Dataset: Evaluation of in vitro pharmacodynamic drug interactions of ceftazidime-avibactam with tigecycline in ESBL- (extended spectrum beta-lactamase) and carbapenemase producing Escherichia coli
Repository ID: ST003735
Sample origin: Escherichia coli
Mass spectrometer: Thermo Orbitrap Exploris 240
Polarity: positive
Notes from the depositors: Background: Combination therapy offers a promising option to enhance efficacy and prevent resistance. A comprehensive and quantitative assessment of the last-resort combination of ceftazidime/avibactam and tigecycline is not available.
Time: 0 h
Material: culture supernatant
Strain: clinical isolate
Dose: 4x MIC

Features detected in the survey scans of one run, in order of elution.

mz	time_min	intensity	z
174.135	15.15	3.5e6	1
147.113	15.17	4.9e6	-
104.070	15.17	1.4e6	-
363.187	15.17	5.8e5	1
325.160	15.18	1.1e6	1
194.649	15.18	8.2e5	2
391.182	15.18	7.2e5	1
555.288	15.20	8.6e5	2
74.060	15.20	8.6e5	-
156.077	15.20	7.3e5	-
290.146	15.21	6.2e5	1
120.065	15.23	2.4e6	-
120.081	15.23	1.0e6	-
488.571	15.23	8.1e5	3
732.352	15.24	1.0e6	2
194.649	15.26	1.5e6	2
146.129	15.30	2.7e6	1
473.344	15.30	1.4e6	1
84.081	15.30	8.3e5	-
70.065	15.33	2.9e6	-
262.151	15.36	1.2e6	1
494.246	15.36	9.2e5	2
489.339	15.36	7.6e5	1
499.754	15.38	7.5e5	2
259.171	15.38	6.8e5	2
517.334	15.39	2.3e6	1
442.193	15.39	7.6e5	1
528.775	15.39	6.7e5	2
436.715	15.41	1.0e6	-
106.050	15.41	9.4e5	-
222.656	15.41	6.0e5	2
383.240	15.43	1.9e6	1
433.229	15.43	1.5e6	1
234.145	15.46	3.8e6	1
150.058	15.46	2.3e6	-
555.598	15.46	6.9e5	-
703.018	15.50	7.6e5	3
462.256	15.52	1.9e6	2
555.264	15.52	8.4e5	-
72.081	15.53	2.3e6	-
273.048	15.53	1.5e6	1
215.648	15.56	1.5e6	2
416.298	15.58	1.2e6	1
381.224	15.58	1.0e6	1
208.653	15.58	6.8e5	2
74.060	15.59	8.7e5	-
547.291	15.62	8.6e5	2
106.050	15.64	8.5e5	-
130.086	15.66	1.7e6	-
618.807	15.66	7.3e5	1
557.285	15.66	5.6e5	1
72.081	15.67	2.3e6	-
293.135	15.67	7.4e5	1
250.122	15.67	6.3e5	-
186.136	15.70	4.4e6	2
70.065	15.70	2.8e6	-
582.299	15.72	4.3e6	2
704.849	15.72	6.6e5	2
118.086	15.73	3.2e6	-
84.081	15.73	7.5e5	-
186.136	15.75	4.9e6	2
86.096	15.76	3.5e6	-
72.081	15.78	2.1e6	-
402.282	15.79	2.3e6	1
201.645	15.79	1.5e6	2
458.728	15.79	5.6e5	2
72.081	15.82	2.2e6	-
70.065	15.89	2.6e6	-
106.050	15.90	8.5e5	-
130.086	15.92	1.6e6	-
526.298	15.93	4.6e6	1
179.128	15.93	3.3e6	1
442.193	15.93	1.2e6	1
263.653	15.93	1.1e6	2
74.060	15.95	8.4e5	-
271.661	15.95	6.7e5	2
150.058	15.96	2.7e6	-
104.070	15.96	1.4e6	1
106.050	15.96	9.3e5	-
84.081	15.96	7.2e5	-
179.128	15.98	5.0e6	2
375.273	15.98	1.3e6	-
74.060	15.98	8.3e5	-
70.065	15.99	2.8e6	-
72.081	15.99	2.2e6	-
381.224	16.01	2.6e6	1
246.181	16.01	1.6e6	-
191.116	16.01	6.4e5	2
86.096	16.02	3.7e6	-
118.086	16.02	3.3e6	-
90.055	16.02	2.8e6	-
461.308	16.02	5.8e5	1
106.050	16.04	8.5e5	-
72.081	16.10	2.2e6	-
146.045	16.12	1.8e6	-
234.061	16.13	5.5e6	1
216.050	16.13	1.4e6	1
192.087	16.13	1.4e6	1
402.282	16.16	4.5e6	1
201.645	16.18	3.7e6	2
70.065	16.19	2.8e6	-
284.172	16.19	1.4e6	1
461.308	16.25	7.1e5	1
675.340	16.25	6.0e5	1
118.086	16.29	3.2e6	-
369.126	16.30	1.2e6	1
674.839	16.30	8.7e5	1
106.050	16.32	7.4e5	-
309.172	16.33	8.4e5	2
433.229	16.35	1.6e6	1
388.292	16.36	8.2e5	1
229.148	16.38	7.3e5	2
72.081	16.41	2.2e6	-
312.178	16.42	4.0e6	1
156.592	16.42	1.4e6	2
106.050	16.42	7.5e5	-
173.134	16.44	8.1e5	2
70.065	16.50	2.7e6	-
104.070	16.50	1.3e6	-
447.235	16.53	3.2e6	1
72.081	16.55	2.3e6	-
86.096	16.56	3.6e6	-
70.065	16.56	2.7e6	-
104.070	16.56	1.3e6	-
438.271	16.56	8.7e5	1
374.276	16.58	4.2e6	1
150.058	16.58	2.4e6	-
90.055	16.61	2.8e6	-
266.161	16.61	1.3e6	1
285.169	16.61	9.2e5	-
70.065	16.62	2.8e6	-
413.214	16.64	2.0e6	1
86.096	16.67	3.9e6	-
110.008	16.68	4.2e6	1
110.009	16.71	4.3e6	1
265.015	16.71	2.3e6	1
241.999	16.71	1.7e6	1
128.019	16.71	1.6e6	1
223.989	16.73	1.7e6	1
169.046	16.73	1.6e6	1
123.040	16.73	1.3e6	1
166.086	16.75	3.7e6	-
73.532	16.75	5.9e5	-
86.096	16.82	3.2e6	-
150.058	16.82	2.2e6	-
72.081	16.82	2.0e6	-
152.038	16.82	1.3e6	-
132.102	16.88	6.8e6	-
86.096	16.88	3.5e6	-
72.081	16.93	2.0e6	-
150.058	16.94	2.2e6	-
413.225	16.96	1.8e6	1
683.823	16.97	9.3e5	1
166.086	16.99	4.1e6	-
86.096	16.99	4.0e6	-
90.055	16.99	2.7e6	-
72.081	16.99	2.4e6	-
104.070	16.99	1.3e6	-
74.060	16.99	8.1e5	-
100.076	16.99	7.5e5	-
151.035	17.00	1.8e6	-
584.812	17.00	5.8e5	2
156.077	17.04	3.9e6	1
567.335	17.04	6.7e5	1
285.169	17.05	2.4e6	1
266.161	17.05	1.4e6	1
306.153	17.05	1.2e6	1
684.325	17.05	6.7e5	-
150.058	17.07	2.5e6	-
84.081	17.08	5.8e5	-
90.055	17.10	2.8e6	-
118.086	17.11	3.3e6	-
120.065	17.13	2.1e6	-
72.081	17.17	2.1e6	-
491.787	17.20	1.0e6	2
104.070	17.25	1.3e6	-
117.074	17.25	1.0e6	-
118.086	17.27	3.1e6	-
132.102	17.31	6.5e6	-
404.250	17.39	1.4e6	1
72.081	17.42	2.1e6	-
86.096	17.44	3.6e6	-
118.086	17.44	3.0e6	-
104.070	17.45	1.3e6	-
118.086	17.48	3.0e6	-
118.086	17.51	2.9e6	-
376.255	17.51	8.4e5	1
438.271	17.53	2.3e6	1
132.102	17.54	6.7e6	-
150.058	17.54	2.3e6	-
72.081	17.54	2.1e6	-
219.639	17.54	9.5e5	-
132.102	17.59	6.8e6	-
120.065	17.59	2.2e6	-
72.081	17.64	2.0e6	-
90.055	17.65	2.8e6	-
106.050	17.68	8.7e5	-
74.060	17.68	7.6e5	-
86.096	17.70	3.3e6	-
86.096	17.73	3.1e6	-
